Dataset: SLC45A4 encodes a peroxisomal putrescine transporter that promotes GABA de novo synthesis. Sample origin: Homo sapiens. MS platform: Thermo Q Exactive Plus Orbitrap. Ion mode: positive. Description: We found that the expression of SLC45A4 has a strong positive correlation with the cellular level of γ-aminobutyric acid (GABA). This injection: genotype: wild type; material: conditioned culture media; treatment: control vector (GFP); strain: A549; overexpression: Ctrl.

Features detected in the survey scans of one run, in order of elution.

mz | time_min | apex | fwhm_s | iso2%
221.139 | 8.74 | 9.4e4 | 153 | -
209.078 | 8.74 | 5.2e4 | 53 | -
141.102 | 8.74 | 4.9e4 | 288 | -
142.134 | 8.74 | 4.6e4 | 58 | -
291.950 | 8.75 | 1.5e5 | 7 | -
383.041 | 8.75 | 1.2e5 | 7 | -
253.044 | 8.75 | 9.6e4 | 113 | -
339.078 | 8.75 | 8.8e4 | 6 | -
100.087 | 8.75 | 6.9e4 | 71 | -
127.123 | 8.75 | 6.4e4 | 77 | -
225.072 | 8.75 | 5.8e4 | 72 | -
227.034 | 8.75 | 5.7e4 | 8 | -
224.018 | 8.75 | 4.8e4 | 5 | -
188.092 | 8.75 | 4.4e4 | 58 | -
170.042 | 8.75 | 7.3e4 | 6 | -
333.061 | 8.75 | 6.1e4 | 6 | -
173.129 | 8.75 | 5.0e4 | 74 | -
394.087 | 8.75 | 5.0e4 | 7 | -
159.113 | 8.75 | 4.5e4 | 70 | -
185.129 | 8.75 | 4.0e4 | 28 | -
110.072 | 8.76 | 2.0e5 | 39 | -
171.077 | 8.76 | 1.0e5 | 7 | -
180.049 | 8.76 | 6.0e4 | 11 | -
131.034 | 8.76 | 4.4e4 | 6 | -
245.150 | 8.76 | 9.3e4 | 72 | -
207.998 | 8.76 | 7.6e4 | 9 | -
169.058 | 8.76 | 7.2e4 | 8 | -
153.077 | 8.76 | 7.0e4 | 9 | -
460.985 | 8.76 | 4.4e4 | 3 | -
351.029 | 8.76 | 4.4e4 | 7 | -
392.265 | 8.76 | 4.1e4 | 17 | -
119.086 | 8.77 | 5.0e4 | 6 | -
131.053 | 8.77 | 1.7e5 | 7 | -
181.139 | 8.77 | 5.5e4 | 8 | -
155.043 | 8.77 | 4.8e4 | 4 | -
214.006 | 8.78 | 1.9e5 | 11 | -
313.932 | 8.78 | 1.2e5 | 10 | -
111.017 | 8.78 | 6.9e4 | 52 | -
460.276 | 8.78 | 5.4e4 | 74 | -
355.042 | 8.78 | 5.4e4 | 6 | -
379.076 | 8.78 | 5.4e4 | 8 | -
158.067 | 8.78 | 4.6e4 | 6 | -
114.067 | 8.78 | 4.1e4 | 9 | -
140.057 | 8.79 | 6.6e4 | 13 | -
252.189 | 8.79 | 4.1e4 | 6 | -
196.154 | 8.79 | 3.9e4 | 7 | -
117.066 | 8.79 | 6.8e4 | 22 | -
148.004 | 8.79 | 5.6e4 | 6 | -
481.317 | 8.79 | 5.1e4 | 12 | -
268.011 | 8.80 | 4.8e4 | 8 | -
150.113 | 8.80 | 4.1e4 | 29 | -
184.133 | 8.80 | 3.9e4 | 23 | -
94.066 | 8.80 | 4.6e4 | 37 | -
131.056 | 8.80 | 4.3e4 | 5 | -
155.076 | 8.80 | 4.2e4 | 26 | -
206.129 | 8.80 | 4.1e4 | 83 | -
114.103 | 8.82 | 2.2e5 | 105 | -
160.181 | 8.82 | 4.0e4 | 24 | -
386.239 | 8.82 | 4.5e4 | 77 | -
120.102 | 8.84 | 4.5e4 | 51 | -
119.086 | 8.84 | 4.1e4 | 2 | -
540.331 | 8.84 | 4.4e4 | 8 | -
102.067 | 8.85 | 2.1e5 | 566 | -
166.052 | 8.87 | 4.0e4 | 27 | -
138.030 | 8.88 | 4.3e4 | 12 | -
163.983 | 8.89 | 3.9e4 | 29 | -
116.090 | 8.89 | 4.9e4 | 131 | -
182.032 | 8.90 | 6.3e4 | 72 | -
131.056 | 8.90 | 4.1e4 | 9 | -
93.022 | 8.91 | 3.8e4 | 27 | -
188.092 | 8.92 | 4.0e4 | 24 | -
178.009 | 8.93 | 1.9e5 | 18 | -
184.046 | 8.94 | 4.3e4 | 53 | -
128.107 | 8.95 | 3.9e4 | 19 | -
265.177 | 8.96 | 9.4e4 | 73 | -
135.176 | 8.96 | 7.3e4 | 62 | -
248.170 | 8.96 | 5.9e4 | 71 | -
240.181 | 8.96 | 5.2e4 | 110 | -
199.991 | 8.96 | 4.5e4 | 17 | -
247.227 | 8.96 | 3.8e4 | 6 | -
123.100 | 8.97 | 4.4e4 | 103 | -
222.170 | 8.97 | 4.2e4 | 17 | -
117.030 | 8.99 | 4.7e4 | 94 | -
200.023 | 9.03 | 1.8e5 | 61 | -
354.264 | 9.03 | 4.3e4 | 48 | -
186.995 | 9.04 | 7.2e4 | 40 | -
355.011 | 9.04 | 5.1e4 | 5 | -
176.997 | 9.05 | 4.1e4 | 17 | -
145.134 | 9.05 | 4.0e4 | 34 | -
222.005 | 9.05 | 1.2e5 | 71 | -
180.978 | 9.05 | 5.4e4 | 31 | -
153.206 | 9.06 | 1.1e5 | 62 | -
119.086 | 9.08 | 5.9e4 | 12 | -
158.097 | 9.09 | 4.5e4 | 47 | -
194.139 | 9.09 | 3.8e4 | 11 | -
153.209 | 9.12 | 5.9e4 | 64 | -
144.928 | 9.14 | 7.5e4 | 38 | -
247.004 | 9.14 | 4.2e4 | 21 | -
280.954 | 9.14 | 4.1e4 | 26 | -
262.981 | 9.14 | 8.2e4 | 27 | -
